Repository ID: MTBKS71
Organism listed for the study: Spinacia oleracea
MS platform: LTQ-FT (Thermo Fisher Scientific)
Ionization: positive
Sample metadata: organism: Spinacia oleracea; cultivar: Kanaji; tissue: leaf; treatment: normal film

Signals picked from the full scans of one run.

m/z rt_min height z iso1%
235.180 10.93 4.6e4 - -
235.181 11.03 4.6e4 1 18
235.181 11.51 4.8e4 - -
307.083 11.72 7.5e5 1 1
613.160 11.72 2.7e5 1 20
307.585 11.72 1.3e5 1 3
308.082 11.72 5.1e4 2 28
235.181 11.75 5.1e4 - -
330.060 11.99 3.2e4 - -
235.181 12.40 4.8e4 1 19
376.162 12.43 5.2e4 - -
182.081 12.46 4.4e4 - -
235.181 12.51 4.6e4 - -
223.108 12.51 3.2e4 - -
182.081 12.54 5.5e4 1 13
173.128 12.66 4.2e4 - -
173.129 12.66 3.9e4 - -
691.049 12.66 3.2e4 - -
552.839 12.66 2.9e4 - -
691.038 12.69 3.5e4 - -
614.261 12.69 3.5e4 - -
552.832 12.69 3.1e4 - -
268.104 12.74 5.7e5 1 9
235.181 12.86 4.8e4 1 18
284.099 13.02 8.9e4 1 9
235.181 13.18 5.3e4 - -
325.140 13.27 3.2e4 - -
655.171 13.30 3.5e4 1 27
235.181 13.34 5.7e4 - -
731.467 13.50 3.1e4 - -
235.181 13.63 5.8e4 - -
731.801 13.63 3.0e4 - -
235.181 13.89 6.3e4 - -
235.181 14.18 6.6e4 1 17
374.109 14.31 4.8e4 - -
235.181 14.37 6.3e4 1 15
402.197 14.56 3.0e4 1 16
582.277 14.59 3.5e4 1 28
418.171 14.72 4.0e4 - -
235.181 14.78 6.8e4 - -
359.155 14.87 2.1e5 2 34
207.112 14.87 4.6e4 1 22
253.448 14.87 4.0e4 - -
166.086 14.90 1.2e5 1 9
717.303 14.90 4.0e4 - -
207.113 14.93 1.0e5 1 10
166.086 14.93 9.2e4 1 12
235.180 14.93 4.9e4 - -
373.171 14.93 4.1e4 2 36
207.113 14.95 9.5e4 1 10
460.194 14.95 5.4e4 1 25
651.253 15.13 3.4e4 - -
235.181 15.36 7.3e4 1 16
637.046 15.45 3.5e4 - -
637.246 15.48 3.0e4 - -
729.210 15.65 3.0e4 1 30
235.181 15.71 7.7e4 - -
272.795 15.77 3.4e4 - -
235.181 16.16 9.1e4 1 13
645.251 16.41 4.2e4 - -
336.817 16.69 4.4e4 3 56
465.202 16.69 3.9e4 1 14
346.161 16.76 3.9e4 3 57
235.181 16.87 8.7e4 1 16
517.229 16.87 5.3e4 1 26
1118.726 16.87 2.9e4 1 68
235.181 16.97 8.7e4 1 18
385.186 17.06 6.2e4 1 22
965.279 17.22 2.1e5 1 48
307.806 17.28 4.8e5 3 41
298.463 17.28 3.2e5 3 39
810.918 17.28 1.8e5 1 16
447.190 17.28 1.1e5 2 37
461.206 17.28 8.2e4 2 46
312.138 17.28 3.9e4 - -
656.745 17.28 3.5e4 - -
656.945 17.28 3.5e4 - -
547.455 17.30 3.7e4 3 71
205.097 17.33 1.4e5 1 25
235.181 17.36 7.4e4 - -
246.124 17.36 6.8e4 1 17
691.048 17.36 3.0e4 - -
205.097 17.39 3.9e5 1 11
409.187 17.39 8.0e4 1 24
1062.471 17.39 3.8e4 2 101
593.199 17.44 4.7e4 1 27
633.517 17.47 2.8e5 - -
633.717 17.47 2.3e5 - -
633.316 17.47 1.5e5 1 16
633.918 17.47 1.3e5 - -
791.644 17.47 4.1e4 2 61
791.896 17.47 3.8e4 - -
235.181 17.50 9.0e4 1 19
634.118 17.50 6.3e4 - -
235.181 17.81 9.1e4 1 17
657.168 17.90 3.2e4 1 35
235.181 18.02 9.5e4 - -
695.750 18.02 3.0e4 - -
833.237 18.09 2.3e5 1 37
1303.380 18.09 4.3e4 1 51
268.082 18.09 3.5e4 - -
1118.726 18.28 2.9e4 1 71
440.149 18.28 2.9e4 1 24
331.819 18.31 5.5e4 3 72
331.485 18.36 7.7e5 3 42
345.161 18.36 5.0e4 - -
691.067 18.36 2.9e4 - -
340.829 18.38 8.8e5 3 46
510.741 18.38 1.5e5 2 46
496.725 18.38 1.4e5 2 45
380.033 18.38 5.1e4 - -
1117.691 18.38 3.1e4 - -
170.414 18.38 3.0e4 - -
614.259 18.38 2.8e4 - -
965.281 18.44 1.7e5 1 46
408.180 18.44 8.0e4 - -
573.314 18.44 3.4e4 1 23
691.038 18.44 3.3e4 - -
699.860 18.53 4.1e4 - -
691.064 18.56 4.8e4 - -
614.280 18.56 4.7e4 - -
699.609 18.56 4.1e4 2 86
552.854 18.56 3.9e4 - -
789.787 18.56 3.6e4 - -
394.898 18.56 3.2e4 - -
1048.388 18.59 2.5e6 3 177
524.526 18.59 1.7e5 - -
524.359 18.59 1.6e5 3 73
1157.092 18.59 1.4e5 3 186
349.696 18.59 8.4e4 - -
349.585 18.59 7.5e4 - -
524.191 18.59 6.8e4 - -
1258.869 18.59 6.0e4 - -
1258.669 18.59 5.9e4 - -
349.807 18.59 5.8e4 - -
524.540 18.59 5.1e4 - -
524.860 18.59 5.0e4 - -
524.373 18.59 4.6e4 3 77
349.474 18.59 4.4e4 - -
787.044 18.59 4.0e4 - -
1259.268 18.59 3.8e4 - -
552.828 18.59 3.1e4 - -
408.180 18.68 6.5e4 - -
1118.727 18.80 3.3e4 1 70
471.187 18.80 2.9e4 1 25
648.254 18.83 8.8e4 1 28
1029.380 18.83 7.6e4 3 154
631.228 18.83 5.1e4 1 31
380.033 18.92 4.5e4 1 20
521.692 19.07 5.0e4 3 61
1043.005 19.07 3.8e4 3 167
594.897 19.07 3.1e4 - -
1043.056 19.10 6.0e5 3 200
1232.139 19.10 2.9e4 - -
965.282 19.13 9.8e4 1 42
803.227 19.13 3.9e4 - -
565.250 19.16 1.4e5 1 27
582.277 19.16 3.3e4 - -
1127.313 19.19 1.5e5 1 57
833.237 19.19 4.1e4 - -
563.235 19.23 3.5e4 1 28
302.124 19.38 3.3e4 - -
1001.374 19.48 1.3e5 3 143
469.192 19.51 7.9e4 1 17
759.199 19.51 3.1e4 - -
1019.381 19.57 1.9e5 3 162
789.209 19.63 5.4e6 1 31
394.604 19.63 2.1e5 - -
263.076 19.63 1.1e5 - -
963.362 19.63 8.0e4 3 184
394.612 19.63 6.0e4 - -
235.180 19.63 5.4e4 - -
614.262 19.63 4.5e4 - -
691.039 19.63 4.3e4 - -
395.105 19.63 4.2e4 - -
657.169 19.63 3.9e4 - -
552.835 19.63 3.7e4 - -
263.074 19.63 3.1e4 - -
982.368 19.66 7.3e5 3 154
1245.104 19.66 1.0e5 3 201
1473.053 19.66 6.4e4 2 212
491.348 19.66 5.0e4 - -
789.763 19.66 3.8e4 - -
394.891 19.66 2.9e4 - -
981.370 19.69 8.1e4 3 167
691.053 19.69 4.8e4 - -
614.270 19.69 4.7e4 - -
552.844 19.69 3.8e4 - -
789.775 19.69 3.5e4 - -
1264.112 19.73 1.3e5 - -
1263.780 19.73 1.2e5 - -
1263.445 19.73 1.1e5 1 52
585.289 19.73 4.1e4 - -
613.272 19.73 3.9e4 - -
1205.133 19.73 3.8e4 - -
921.394 19.73 3.0e4 - -
707.271 19.73 2.9e4 - -
1000.375 19.76 1.7e6 3 160
500.352 19.76 9.6e4 3 53
500.519 19.76 8.0e4 - -
1006.051 19.76 5.2e4 3 128
614.278 19.76 4.7e4 - -
500.185 19.76 4.7e4 - -
333.691 19.76 4.2e4 - -
552.853 19.76 3.5e4 - -
764.512 19.76 3.1e4 - -
235.181 19.82 1.2e5 - -
995.270 19.82 5.3e4 - -
1111.319 19.85 3.6e4 1 65
706.638 19.91 7.6e4 - -
387.202 19.91 5.4e4 - -
1141.328 19.95 3.8e5 1 53
706.547 19.95 9.2e4 - -
647.668 19.95 6.6e4 - -
647.918 19.95 6.1e4 - -
706.364 19.95 5.1e4 - -
706.820 19.95 3.8e4 - -
706.456 19.98 7.5e4 - -
647.752 19.98 6.7e4 - -
777.201 19.98 6.7e4 - -
777.101 19.98 6.4e4 - -
706.729 19.98 6.0e4 - -
777.000 19.98 5.6e4 2 61
777.300 19.98 5.3e4 - -
776.900 19.98 3.6e4 2 122
648.002 19.98 3.4e4 - -
863.111 19.98 3.4e4 3 105
706.911 19.98 3.2e4 - -
598.080 19.98 3.1e4 - -
863.222 20.02 3.6e4 - -
971.250 20.02 2.9e4 - -
1005.716 20.05 5.2e4 3 151
563.234 20.11 5.2e5 1 25
580.261 20.11 6.1e4 - -
1009.285 20.14 8.6e4 1 50
892.340 20.23 3.0e4 2 171
714.373 20.27 1.3e5 - -
714.273 20.27 1.3e5 - -
793.525 20.27 1.1e5 - -
714.173 20.27 1.1e5 - -
649.613 20.27 9.3e4 - -
649.431 20.27 8.3e4 - -
892.590 20.27 8.3e4 - -
906.635 20.27 7.7e4 - -
892.716 20.27 6.3e4 - -
793.413 20.27 6.3e4 3 132
906.384 20.27 5.6e4 2 100
649.704 20.27 4.8e4 - -
649.248 20.27 4.5e4 - -
714.674 20.27 4.4e4 - -
793.302 20.27 3.8e4 - -
595.479 20.27 3.7e4 - -
649.885 20.27 3.3e4 - -
907.138 20.27 3.1e4 - -
906.132 20.27 3.0e4 - -
893.092 20.27 2.9e4 - -
793.636 20.30 1.2e5 - -
714.473 20.30 1.1e5 - -
714.573 20.30 8.2e4 - -
649.339 20.30 8.1e4 - -
793.970 20.30 7.1e4 - -
793.859 20.30 6.2e4 - -
503.250 20.30 5.3e4 - -
892.465 20.30 4.9e4 2 80
895.884 20.30 4.0e4 - -
895.633 20.30 3.8e4 2 76
649.795 20.30 3.6e4 - -
1020.101 20.30 3.2e4 - -
1019.959 20.30 2.9e4 - -
235.181 20.33 1.1e5 - -
649.522 20.33 9.4e4 - -
714.072 20.33 4.6e4 1 16
1171.339 20.33 4.0e4 1 50
595.394 20.33 3.2e4 3 78
714.774 20.33 3.1e4 - -
1141.329 20.39 5.9e4 1 42
874.123 20.39 3.9e4 2 88
540.614 20.39 3.2e4 - -
595.312 20.39 3.1e4 - -
773.216 20.42 4.8e5 1 32
863.623 20.42 6.6e4 - -
863.373 20.42 6.1e4 2 101
863.122 20.46 3.0e4 - -
431.193 20.53 2.9e4 - -
803.224 20.56 1.5e7 1 28
267.748 20.56 4.6e5 - -
401.612 20.56 4.1e5 2 41
401.620 20.56 2.0e5 - -
671.185 20.56 1.7e5 1 28
268.083 20.56 8.2e4 - -
402.122 20.56 4.5e4 - -
347.077 20.56 4.3e4 - -
1395.472 20.56 4.1e4 1 65
691.018 20.56 4.1e4 - -
614.243 20.56 3.9e4 - -
200.810 20.56 3.5e4 - -
552.820 20.56 3.2e4 - -
789.734 20.56 3.2e4 - -
235.181 20.59 1.2e5 - -
691.042 20.59 3.0e4 - -
1459.396 20.62 6.0e4 - -
657.168 20.65 9.5e5 1 26
607.204 20.69 8.1e4 - -
593.245 20.72 1.1e5 1 23
610.272 20.72 3.5e4 1 29
643.370 20.79 5.8e4 - -
1009.284 20.83 5.4e5 1 45
569.322 20.86 9.8e4 2 62
425.093 20.90 4.4e4 1 19
751.246 20.93 1.3e5 1 33
607.204 20.93 1.3e5 1 29
651.251 21.00 2.2e5 1 29
633.241 21.00 1.4e5 1 29
668.278 21.00 6.1e4 1 31
467.159 21.03 9.1e4 1 20
884.650 21.03 6.4e4 2 115
884.398 21.03 4.8e4 2 167
681.261 21.16 3.0e5 1 29
519.208 21.16 1.1e5 1 22
698.289 21.16 8.7e4 1 33
1297.574 21.16 5.9e4 1 76
935.247 21.23 3.8e5 1 40
471.151 21.23 2.9e4 - -
1009.285 21.26 6.6e4 1 46
649.235 21.30 4.1e4 1 32
787.195 21.33 4.8e4 1 33
965.259 21.40 1.8e5 1 47
633.240 21.46 1.8e5 1 28
668.278 21.46 3.5e4 - -
935.246 21.49 6.2e5 1 42
467.622 21.49 3.1e4 2 31
451.218 21.53 2.5e5 1 19
289.165 21.53 8.5e4 - -
468.245 21.53 8.2e4 1 21
235.181 21.56 1.2e5 - -
649.235 21.56 9.3e4 1 30
540.613 21.60 2.9e4 - -
611.162 21.63 5.3e4 - -
785.252 21.63 3.1e4 - -
840.258 21.66 6.2e4 1 39
1215.403 21.69 3.1e4 1 76
965.258 21.72 7.1e5 1 43
529.216 21.76 3.2e4 - -
969.431 21.79 2.1e5 2 58
969.181 21.79 1.9e5 2 86
837.248 21.79 1.3e5 1 39
968.931 21.79 8.3e4 - -
1136.977 21.79 4.6e4 - -
671.182 21.81 8.7e6 1 24
223.732 21.81 2.5e5 - -
1341.366 21.81 2.5e5 1 63
335.591 21.81 2.3e5 2 22
335.596 21.81 1.2e5 - -
224.067 21.81 4.4e4 - -
1358.394 21.81 3.6e4 - -
691.058 21.81 2.9e4 - -
958.680 21.87 2.6e5 1 13
958.430 21.87 2.0e5 2 99
959.181 21.87 1.4e5 - -
1319.418 21.87 8.3e4 1 58
958.180 21.87 7.8e4 - -
295.093 21.87 5.9e4 1 11
1120.737 21.87 4.7e4 - -
943.322 21.87 3.5e4 - -
593.246 21.87 2.9e4 - -
614.262 21.87 2.9e4 - -
649.235 21.90 1.0e6 1 27
666.263 21.90 2.0e5 1 31
1297.467 21.90 7.8e4 1 69
473.203 21.90 6.7e4 1 21
324.617 21.90 3.0e4 - -
937.168 21.94 1.5e5 2 58
936.916 21.94 1.4e5 2 95
936.665 21.94 6.0e4 - -
926.417 22.00 3.9e5 1 18
926.167 22.00 3.7e5 2 98
991.952 22.00 6.1e4 - -
991.701 22.00 5.4e4 - -
926.918 22.03 2.0e5 - -
925.917 22.03 1.7e5 - -
380.033 22.03 5.2e4 - -
1118.728 22.03 4.7e4 1 65
949.262 22.06 9.6e5 1 41
474.630 22.06 4.4e4 2 38
235.181 22.10 1.2e5 1 18
1215.403 22.13 5.0e4 1 56
979.273 22.17 3.7e5 1 47
681.262 22.17 1.3e5 1 27
1009.285 22.17 9.2e4 1 45
519.208 22.17 5.6e4 1 27
698.289 22.17 5.1e4 - -
631.225 22.17 4.7e4 1 27
481.317 22.21 2.3e5 1 27
445.296 22.21 9.0e4 1 24
463.306 22.21 6.3e4 1 22
949.261 22.31 1.4e6 1 39
474.630 22.31 7.1e4 2 31
235.181 22.34 1.3e5 1 15
801.211 22.34 6.5e4 1 46
841.353 22.34 6.4e4 1 47
